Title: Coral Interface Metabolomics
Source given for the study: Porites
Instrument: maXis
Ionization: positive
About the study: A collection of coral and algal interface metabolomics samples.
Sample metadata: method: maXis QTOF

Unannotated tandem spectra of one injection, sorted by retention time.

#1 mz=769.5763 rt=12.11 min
133.985:21 196.866:23 198.862:53 254.824:33 256.820:100 258.819:57 260.813:16 372.742:64 374.732:42 376.739:17 430.698:42 432.692:46 434.684:30 434.722:19 446.668:31 448.664:18 486.662:23 488.652:39 490.655:74 494.650:17 544.617:18 548.617:20 550.617:44 552.607:27 606.568:32 608.567:58 610.565:41 664.547:23

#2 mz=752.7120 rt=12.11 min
179.067:15 216.162:15 254.826:16 256.818:41 266.848:13 277.039:11 281.758:12 314.783:18 366.864:12 370.830:14 372.736:48 374.736:29 376.734:30 378.732:16 427.738:16 429.738:14 430.695:100 432.692:55 434.690:53 436.686:12 481.709:15 483.698:28 485.699:38 486.655:31 487.692:12 488.659:42 489.684:15 490.652:38

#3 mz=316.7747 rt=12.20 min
80.946:42 82.943:41 107.055:39 119.980:45 140.901:100 143.085:47 176.081:34 189.099:37 190.103:35 192.076:29 198.868:41 200.860:35 203.127:56 213.111:90 214.102:36 216.114:50 218.097:32 231.118:37 232.098:32 238.109:41 256.117:43 256.264:29 257.085:35 258.154:27 260.812:32 273.164:29 273.831:35 315.174:45

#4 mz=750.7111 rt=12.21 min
140.901:13 162.107:13 172.815:12 196.868:18 198.857:20 218.917:12 254.821:22 258.809:14 363.276:13 370.743:24 371.772:14 372.737:40 374.731:48 376.729:17 417.058:12 425.743:14 427.736:15 428.699:20 429.733:18 430.696:100 431.733:20 432.694:54 434.686:49 478.734:17 482.743:14 483.696:20 486.655:20 488.653:28

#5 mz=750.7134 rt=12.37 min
115.108:13 196.864:12 209.083:12 214.257:11 254.824:21 256.822:16 364.282:11 369.846:13 371.770:11 372.734:49 372.800:13 374.735:83 376.735:29 382.760:11 392.147:13 410.887:11 424.783:18 427.740:19 428.701:48 430.694:100 432.695:68 432.756:13 434.695:14 485.698:15 486.659:48 487.693:11 488.656:22 663.651:11

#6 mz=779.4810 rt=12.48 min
196.868:32 198.856:28 200.124:17 200.864:15 231.956:15 254.824:31 256.819:100 258.819:30 314.777:38 316.770:23 372.737:23 374.729:20 376.734:20 386.756:16 428.695:22 430.694:40 432.688:43 434.688:24 436.680:26 446.665:27 485.684:16 488.653:24 490.651:33 510.827:16 548.633:16 606.581:23 647.474:17 662.540:16

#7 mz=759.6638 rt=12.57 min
144.131:18 196.862:40 198.862:24 254.821:26 256.821:45 258.819:20 276.900:15 316.779:16 370.744:30 428.700:30 430.694:100 432.690:39 434.690:36 436.717:17 438.687:18 484.306:19 486.662:17 488.657:63 492.706:17 494.653:27 541.661:20 545.655:27 546.615:96 548.607:55 550.610:21 604.575:18 606.570:16 727.517:17

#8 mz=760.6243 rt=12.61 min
196.865:17 198.853:18 205.108:17 223.100:20 254.826:42 256.821:39 258.818:36 282.830:17 316.774:17 330.120:17 370.741:48 372.742:31 374.738:22 389.841:19 392.810:18 428.703:54 430.700:65 432.695:86 434.688:42 488.656:69 490.652:94 492.652:64 543.648:23 544.619:19 546.611:46 548.609:100 550.610:45 602.571:17

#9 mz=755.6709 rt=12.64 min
165.052:16 179.091:14 196.868:16 216.200:15 254.827:18 256.820:30 316.779:15 363.335:15 376.735:17 383.754:29 428.696:40 428.743:16 430.698:25 432.691:50 434.688:69 436.684:22 484.727:15 485.698:27 487.690:24 488.660:100 490.652:61 490.710:29 544.612:45 546.607:20 710.462:14 711.376:50 712.381:19 713.390:17

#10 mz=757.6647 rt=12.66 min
140.902:25 151.111:14 219.130:13 256.822:32 258.815:25 260.811:14 312.788:14 370.746:15 371.174:14 372.735:32 374.783:13 428.700:41 430.691:32 432.697:26 433.725:17 434.695:23 434.752:15 436.687:24 486.657:28 488.655:67 490.652:100 543.649:15 544.618:25 546.619:27 548.610:32 550.602:14 712.377:14 713.377:19

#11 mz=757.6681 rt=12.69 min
138.901:20 153.066:19 196.867:25 198.861:35 254.825:28 256.820:24 258.817:24 314.780:33 370.739:44 372.738:39 376.728:24 383.770:18 385.281:18 401.187:19 428.699:29 430.697:46 432.694:66 434.693:84 436.691:20 438.763:17 475.061:19 486.658:44 488.659:45 490.653:100 492.651:26 546.613:38 550.597:39 712.381:21

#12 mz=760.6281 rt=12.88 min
196.868:21 239.117:21 254.822:61 256.822:56 258.821:59 299.060:29 312.783:18 323.254:19 363.002:18 370.744:29 374.739:25 428.700:27 430.695:42 432.695:52 434.689:28 436.700:19 486.659:36 488.659:49 489.687:21 490.652:91 492.657:100 544.613:43 546.616:98 546.666:19 548.614:34 550.605:45 552.617:20 604.570:39

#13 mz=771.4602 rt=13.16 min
158.961:13 159.971:10 178.979:13 185.075:12 216.924:20 226.951:52 232.899:10 234.915:11 290.937:11 294.931:16 306.952:11 332.848:17 361.261:11 362.853:11 362.912:12 365.197:11 374.883:12 392.792:11 430.902:12 431.137:12 436.814:12 506.099:11 572.769:11 576.987:11 608.402:11 700.492:11 703.474:100 704.481:49

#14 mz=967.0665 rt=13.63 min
100.998:9 103.052:17 243.883:10 308.773:9 337.116:10 366.140:11 493.748:9 514.903:10 596.643:10 598.640:9 645.576:9 656.888:12 662.530:10 669.538:11 692.560:11 698.841:8 759.550:11 790.573:9 802.467:11 852.531:10 859.481:9 872.620:10 877.460:9 903.512:9 922.011:100 922.162:11 923.009:33 938.410:14
